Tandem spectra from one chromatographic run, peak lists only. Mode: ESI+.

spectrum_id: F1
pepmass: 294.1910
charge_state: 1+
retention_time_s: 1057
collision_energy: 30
mzs: [79.955, 86.009, 93.034, 96.128, 110.056, 151.986, 152.192, 155.985, 162.823, 165.977, 169.043, 186.797, 207.851, 221.090, 221.118, 245.801, 256.747, 291.225]
intensities: [80, 90, 89, 88, 82, 89, 81, 89, 98, 85, 86, 83, 86, 82, 90, 96, 100, 95]

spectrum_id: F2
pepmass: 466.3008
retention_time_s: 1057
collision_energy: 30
mzs: [82.915, 88.112, 99.045, 114.929, 299.184, 392.180]
intensities: [62, 100, 67, 65, 63, 66]

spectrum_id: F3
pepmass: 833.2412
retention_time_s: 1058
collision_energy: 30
mzs: [88.112, 149.044, 184.052, 184.073, 185.076, 221.085, 225.044, 239.096, 281.052, 285.011, 299.064, 300.064, 355.071, 356.072, 359.029, 415.037, 416.039, 605.590]
intensities: [5, 5, 5, 100, 17, 7, 4, 6, 6, 7, 13, 8, 15, 11, 8, 4, 4, 8]

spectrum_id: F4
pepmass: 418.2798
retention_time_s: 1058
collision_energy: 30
mzs: [59.060, 88.112, 97.064, 165.792, 381.694]
intensities: [81, 100, 43, 30, 29]

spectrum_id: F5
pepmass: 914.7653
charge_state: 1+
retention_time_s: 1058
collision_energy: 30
mzs: [100.161, 122.316, 122.599, 138.876, 158.080, 254.638, 462.341]
intensities: [84, 74, 82, 78, 100, 74, 67]

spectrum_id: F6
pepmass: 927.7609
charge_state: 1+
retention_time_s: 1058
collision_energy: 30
mzs: [240.119, 318.828, 592.331, 774.836]
intensities: [100, 100, 92, 97]

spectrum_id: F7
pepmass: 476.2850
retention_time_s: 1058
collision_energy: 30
mzs: [59.060, 88.112, 97.065, 102.127, 131.111, 131.882, 135.105, 202.162, 284.224]
intensities: [48, 100, 38, 59, 28, 27, 33, 28, 40]

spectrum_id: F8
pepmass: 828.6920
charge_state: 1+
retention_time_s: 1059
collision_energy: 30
mzs: [121.101, 172.061, 184.073, 234.975, 250.253, 251.257]
intensities: [5, 5, 100, 3, 12, 4]

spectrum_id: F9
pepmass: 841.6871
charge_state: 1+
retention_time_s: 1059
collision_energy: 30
mzs: [98.931, 199.223, 380.789]
intensities: [100, 99, 100]

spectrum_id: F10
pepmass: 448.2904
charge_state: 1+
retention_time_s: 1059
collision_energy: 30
mzs: [59.060, 65.488, 88.112, 391.929]
intensities: [10, 10, 100, 9]

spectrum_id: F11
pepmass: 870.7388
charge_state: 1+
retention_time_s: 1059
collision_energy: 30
mzs: [95.171, 207.190, 218.457, 221.319]
intensities: [92, 100, 85, 91]

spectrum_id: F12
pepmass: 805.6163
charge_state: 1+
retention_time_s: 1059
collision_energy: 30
mzs: [106.117, 184.055, 184.073, 193.820, 248.913, 513.658, 701.603, 745.605, 805.616]
intensities: [2, 2, 7, 2, 2, 2, 3, 4, 100]

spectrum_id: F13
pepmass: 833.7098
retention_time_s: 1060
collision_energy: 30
mzs: [88.112, 184.073, 185.079, 225.045, 239.095, 300.063, 355.070, 357.073, 450.659, 605.589]
intensities: [23, 100, 14, 11, 14, 10, 16, 9, 11, 14]

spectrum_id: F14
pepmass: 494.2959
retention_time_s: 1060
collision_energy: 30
mzs: [88.112, 102.127, 164.801, 201.181, 375.983, 485.750]
intensities: [92, 100, 78, 74, 69, 65]

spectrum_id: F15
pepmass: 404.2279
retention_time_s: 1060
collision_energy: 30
mzs: [74.096, 88.112, 218.020, 259.224]
intensities: [23, 100, 20, 24]

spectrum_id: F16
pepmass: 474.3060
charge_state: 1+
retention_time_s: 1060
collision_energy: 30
mzs: [52.210, 88.112, 155.461, 337.154]
intensities: [26, 100, 26, 28]

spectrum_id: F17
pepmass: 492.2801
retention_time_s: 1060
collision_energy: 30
mzs: [55.760, 62.685, 67.446, 72.700, 82.240, 84.437, 88.112, 97.664, 102.128]
intensities: [9, 8, 11, 10, 10, 12, 24, 10, 100]

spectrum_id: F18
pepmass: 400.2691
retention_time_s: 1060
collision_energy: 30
mzs: [73.648, 88.112, 102.128, 111.192, 162.538]
intensities: [21, 100, 30, 18, 19]

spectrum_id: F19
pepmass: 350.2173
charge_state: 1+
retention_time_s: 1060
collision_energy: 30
mzs: [51.364, 64.851, 69.167, 71.388, 120.810, 143.106, 157.764, 160.140, 195.026]
intensities: [86, 78, 73, 83, 97, 79, 100, 83, 100]

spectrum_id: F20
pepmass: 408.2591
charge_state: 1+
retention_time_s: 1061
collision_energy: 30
mzs: [51.834, 66.671, 85.892, 97.064, 133.830, 315.447, 326.618]
intensities: [94, 100, 88, 100, 96, 94, 86]

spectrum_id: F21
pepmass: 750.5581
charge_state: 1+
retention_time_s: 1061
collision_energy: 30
mzs: [84.121, 88.112, 227.967, 390.900]
intensities: [3, 100, 3, 4]

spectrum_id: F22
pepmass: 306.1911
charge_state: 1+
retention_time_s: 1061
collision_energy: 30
mzs: [59.386, 139.403]
intensities: [88, 100]

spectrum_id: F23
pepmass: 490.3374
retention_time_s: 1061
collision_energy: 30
mzs: [59.060, 72.880, 88.112, 102.128]
intensities: [39, 25, 100, 35]

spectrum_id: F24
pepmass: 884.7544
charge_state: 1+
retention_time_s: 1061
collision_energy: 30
mzs: [102.127, 319.316, 362.703, 389.720]
intensities: [100, 73, 64, 78]

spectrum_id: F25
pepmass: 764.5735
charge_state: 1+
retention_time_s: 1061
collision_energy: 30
mzs: [92.423, 102.128, 109.209, 238.687]
intensities: [6, 100, 6, 7]

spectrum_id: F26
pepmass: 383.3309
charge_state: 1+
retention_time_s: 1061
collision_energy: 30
mzs: [88.112, 102.069, 239.274, 247.242, 253.244, 383.331]
intensities: [36, 20, 19, 20, 24, 100]

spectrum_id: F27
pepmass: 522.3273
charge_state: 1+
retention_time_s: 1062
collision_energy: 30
mzs: [59.028, 59.060, 88.112, 275.312]
intensities: [27, 29, 100, 30]

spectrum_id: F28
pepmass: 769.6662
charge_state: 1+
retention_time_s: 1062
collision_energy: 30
mzs: [105.854, 138.111, 160.163, 168.852, 184.071, 289.113, 334.757, 410.366, 419.260, 428.470, 439.922, 449.690, 523.930, 613.993, 616.583, 627.482, 635.791, 706.575]
intensities: [99, 98, 88, 88, 97, 98, 95, 94, 93, 91, 88, 97, 87, 92, 92, 91, 92, 100]

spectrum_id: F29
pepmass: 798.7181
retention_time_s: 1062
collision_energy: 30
mzs: [88.112, 250.253, 640.609]
intensities: [100, 67, 10]

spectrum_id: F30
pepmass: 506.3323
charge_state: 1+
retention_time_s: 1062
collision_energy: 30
mzs: [59.061, 59.854, 64.111, 87.456, 88.112, 102.127, 145.331, 186.444]
intensities: [33, 23, 18, 20, 100, 25, 21, 22]

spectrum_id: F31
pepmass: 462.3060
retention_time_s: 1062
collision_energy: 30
mzs: [59.060, 88.112, 102.128, 127.924]
intensities: [39, 100, 98, 33]

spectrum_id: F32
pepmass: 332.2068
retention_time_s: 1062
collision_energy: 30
mzs: [88.112, 138.042, 146.177, 169.962, 222.179]
intensities: [100, 57, 69, 46, 61]

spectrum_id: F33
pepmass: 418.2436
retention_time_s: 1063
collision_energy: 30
mzs: [59.060, 74.097, 88.112, 102.128]
intensities: [44, 26, 100, 35]

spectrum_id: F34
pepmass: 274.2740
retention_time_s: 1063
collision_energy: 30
mzs: [65.888, 104.890, 113.060, 193.122, 274.275]
intensities: [20, 20, 27, 25, 100]

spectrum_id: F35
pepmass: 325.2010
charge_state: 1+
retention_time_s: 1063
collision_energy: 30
mzs: [78.925, 82.877, 88.112, 122.076, 123.080, 179.829, 288.902]
intensities: [75, 87, 88, 82, 75, 83, 100]

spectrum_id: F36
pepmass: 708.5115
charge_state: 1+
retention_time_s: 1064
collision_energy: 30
mzs: [101.123, 102.128, 439.210, 495.265, 501.601, 551.330, 607.391, 637.012, 663.452]
intensities: [14, 15, 18, 93, 13, 100, 80, 14, 44]

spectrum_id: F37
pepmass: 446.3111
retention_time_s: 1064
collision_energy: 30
mzs: [59.779, 88.112, 102.128, 310.208]
intensities: [15, 100, 30, 15]

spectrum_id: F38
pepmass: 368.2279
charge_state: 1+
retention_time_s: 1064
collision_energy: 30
mzs: [58.378, 68.118, 69.285, 75.561, 79.893, 80.010, 99.674, 276.348]
intensities: [70, 100, 80, 78, 85, 97, 77, 86]

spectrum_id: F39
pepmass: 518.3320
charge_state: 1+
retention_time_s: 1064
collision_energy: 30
mzs: [58.085, 59.060, 72.947, 88.112, 97.908, 190.852, 263.034]
intensities: [31, 72, 34, 100, 37, 31, 32]

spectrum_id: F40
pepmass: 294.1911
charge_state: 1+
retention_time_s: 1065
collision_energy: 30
mzs: [58.512, 60.221, 71.065, 93.662, 105.173, 114.456, 117.308, 140.907, 211.947]
intensities: [90, 79, 89, 75, 78, 100, 77, 87, 87]

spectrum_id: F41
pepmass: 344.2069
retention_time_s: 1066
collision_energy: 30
mzs: [52.957, 88.112, 102.128, 179.162, 196.919, 242.841]
intensities: [29, 100, 30, 26, 30, 29]

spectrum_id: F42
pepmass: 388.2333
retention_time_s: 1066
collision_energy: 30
mzs: [60.782, 69.750, 88.112, 102.127, 275.188]
intensities: [10, 13, 100, 10, 12]

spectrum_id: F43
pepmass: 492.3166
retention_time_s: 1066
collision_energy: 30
mzs: [83.941, 88.112, 102.127, 471.708]
intensities: [9, 21, 100, 10]

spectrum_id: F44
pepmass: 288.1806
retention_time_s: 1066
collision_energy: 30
mzs: [88.076, 106.086, 227.200]
intensities: [46, 100, 23]

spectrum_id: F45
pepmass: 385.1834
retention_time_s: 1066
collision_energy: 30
mzs: [88.112, 90.992, 97.064, 102.127, 109.065, 198.981, 316.216]
intensities: [100, 53, 79, 71, 79, 50, 43]

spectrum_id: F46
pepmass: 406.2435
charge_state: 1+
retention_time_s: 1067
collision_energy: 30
mzs: [64.954, 83.072, 88.112, 102.128]
intensities: [29, 32, 100, 38]

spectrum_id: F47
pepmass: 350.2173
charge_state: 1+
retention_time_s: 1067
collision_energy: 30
mzs: [50.651, 91.814, 131.311, 207.668, 235.155, 256.106]
intensities: [80, 100, 75, 71, 78, 78]

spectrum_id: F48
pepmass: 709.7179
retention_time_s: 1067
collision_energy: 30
mzs: [102.128, 109.877, 228.207, 352.739, 449.887, 495.262, 496.267, 552.330, 608.395, 664.447]
intensities: [100, 11, 11, 10, 11, 18, 21, 33, 31, 11]

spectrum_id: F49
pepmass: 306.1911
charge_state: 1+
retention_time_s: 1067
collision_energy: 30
mzs: [63.205, 64.188, 75.621]
intensities: [100, 89, 97]

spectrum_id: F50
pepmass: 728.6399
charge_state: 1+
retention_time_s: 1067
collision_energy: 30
mzs: [89.195, 113.060, 143.393, 554.066, 564.196]
intensities: [86, 98, 84, 95, 100]

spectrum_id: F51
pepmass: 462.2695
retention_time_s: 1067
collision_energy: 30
mzs: [57.188, 75.843, 88.112, 102.128, 106.635, 134.497, 309.246]
intensities: [20, 21, 100, 58, 22, 22, 22]

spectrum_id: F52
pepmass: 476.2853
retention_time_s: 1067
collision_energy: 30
mzs: [59.060, 88.112, 102.127, 145.909, 194.249, 351.165, 446.005]
intensities: [47, 100, 48, 29, 31, 32, 36]

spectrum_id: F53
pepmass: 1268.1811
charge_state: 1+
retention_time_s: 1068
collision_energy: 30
mzs: [153.181, 630.575, 631.585, 660.593, 661.597, 967.754]
intensities: [16, 100, 67, 83, 76, 18]

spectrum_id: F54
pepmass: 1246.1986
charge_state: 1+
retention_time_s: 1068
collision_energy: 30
mzs: [250.253, 355.434, 533.049, 540.000]
intensities: [100, 43, 42, 44]

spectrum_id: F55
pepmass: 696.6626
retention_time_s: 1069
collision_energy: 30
mzs: [86.045, 88.112, 97.937, 577.955]
intensities: [15, 100, 16, 15]

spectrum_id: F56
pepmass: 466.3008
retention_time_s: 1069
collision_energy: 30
mzs: [50.423, 67.544, 75.431, 77.491, 88.112, 104.650, 133.085, 165.377, 180.630, 344.996]
intensities: [50, 56, 55, 55, 100, 50, 66, 55, 61, 54]

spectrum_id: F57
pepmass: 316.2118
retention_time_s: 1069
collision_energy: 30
mzs: [88.112, 97.992, 102.091, 316.208]
intensities: [100, 64, 86, 76]

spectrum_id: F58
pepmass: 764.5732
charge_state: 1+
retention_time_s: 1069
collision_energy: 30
mzs: [93.555, 102.127, 196.914, 685.024]
intensities: [8, 100, 7, 7]

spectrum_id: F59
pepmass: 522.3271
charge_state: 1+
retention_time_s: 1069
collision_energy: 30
mzs: [83.001, 86.007, 88.112, 229.036, 386.812]
intensities: [26, 23, 100, 27, 22]

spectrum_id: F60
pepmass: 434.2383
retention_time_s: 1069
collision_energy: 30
mzs: [62.063, 88.112, 105.965, 385.271, 389.257]
intensities: [17, 100, 19, 19, 20]

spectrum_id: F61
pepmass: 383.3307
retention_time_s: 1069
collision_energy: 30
mzs: [54.177, 88.112, 229.564, 248.443, 383.332]
intensities: [15, 18, 17, 21, 100]

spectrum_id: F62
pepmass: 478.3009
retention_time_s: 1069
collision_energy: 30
mzs: [59.060, 88.112, 196.551, 303.977]
intensities: [3, 100, 3, 3]

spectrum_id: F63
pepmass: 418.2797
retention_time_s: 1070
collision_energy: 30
mzs: [56.895, 59.061, 74.096, 87.044, 88.112, 102.127, 103.934, 343.404, 362.164]
intensities: [28, 38, 52, 38, 100, 53, 35, 29, 27]

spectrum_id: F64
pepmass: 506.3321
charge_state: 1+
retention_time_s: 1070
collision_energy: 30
mzs: [88.112, 90.501, 99.044, 175.621, 267.331]
intensities: [100, 18, 20, 18, 17]

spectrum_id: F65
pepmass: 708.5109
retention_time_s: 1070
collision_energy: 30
mzs: [98.898, 115.048, 167.026, 365.360, 495.264, 551.330, 552.336, 563.701, 607.391, 663.458, 701.747]
intensities: [12, 12, 12, 13, 90, 100, 17, 13, 71, 38, 13]

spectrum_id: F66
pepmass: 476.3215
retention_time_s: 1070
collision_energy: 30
mzs: [59.060, 74.096, 88.112, 355.698, 396.665, 448.324]
intensities: [48, 36, 100, 31, 28, 30]

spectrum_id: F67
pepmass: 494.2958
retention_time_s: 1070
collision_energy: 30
mzs: [62.467, 79.922, 88.112, 100.518, 208.758]
intensities: [58, 53, 100, 58, 59]

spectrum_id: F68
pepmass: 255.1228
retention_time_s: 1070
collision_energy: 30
mzs: [75.996, 143.143, 195.139, 222.241]
intensities: [88, 78, 100, 78]

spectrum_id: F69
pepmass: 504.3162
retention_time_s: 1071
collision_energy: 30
mzs: [55.559, 55.748, 88.112, 102.128, 108.236, 147.212, 206.508, 232.440]
intensities: [17, 18, 100, 30, 19, 18, 21, 22]

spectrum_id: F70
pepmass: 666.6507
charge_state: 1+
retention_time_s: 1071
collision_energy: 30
mzs: [79.735, 95.607, 100.803, 108.567, 299.414, 366.607]
intensities: [93, 84, 98, 90, 100, 97]

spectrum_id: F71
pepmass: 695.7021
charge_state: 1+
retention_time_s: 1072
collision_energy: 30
mzs: [88.112, 110.620]
intensities: [100, 57]

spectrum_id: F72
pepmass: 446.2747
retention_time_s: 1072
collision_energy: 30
mzs: [52.874, 57.373, 88.112, 102.128, 112.389, 228.665, 246.637, 271.621, 299.530]
intensities: [14, 15, 100, 24, 16, 15, 17, 16, 20]

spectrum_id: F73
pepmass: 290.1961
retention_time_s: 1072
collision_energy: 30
mzs: [60.392, 99.193, 103.785, 139.112, 169.087, 187.979, 194.310, 278.504]
intensities: [35, 31, 28, 33, 100, 36, 28, 31]

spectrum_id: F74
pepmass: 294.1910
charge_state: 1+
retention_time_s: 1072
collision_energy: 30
mzs: [74.302, 118.897, 129.085]
intensities: [100, 88, 89]

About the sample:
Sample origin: Caenorhabditis elegans
Acquired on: Thermo Orbitrap ID-X Tribrid
Genotype: osm-8(dr170) mutant
Method: positive mode lipidomics, C18
Time: day 1 adult
Material: whole worms (day 1 adults)
Medium: NGM plates with OP50, 51 mM NaCl
Sample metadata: sample source: C.Elegans tissue
Title: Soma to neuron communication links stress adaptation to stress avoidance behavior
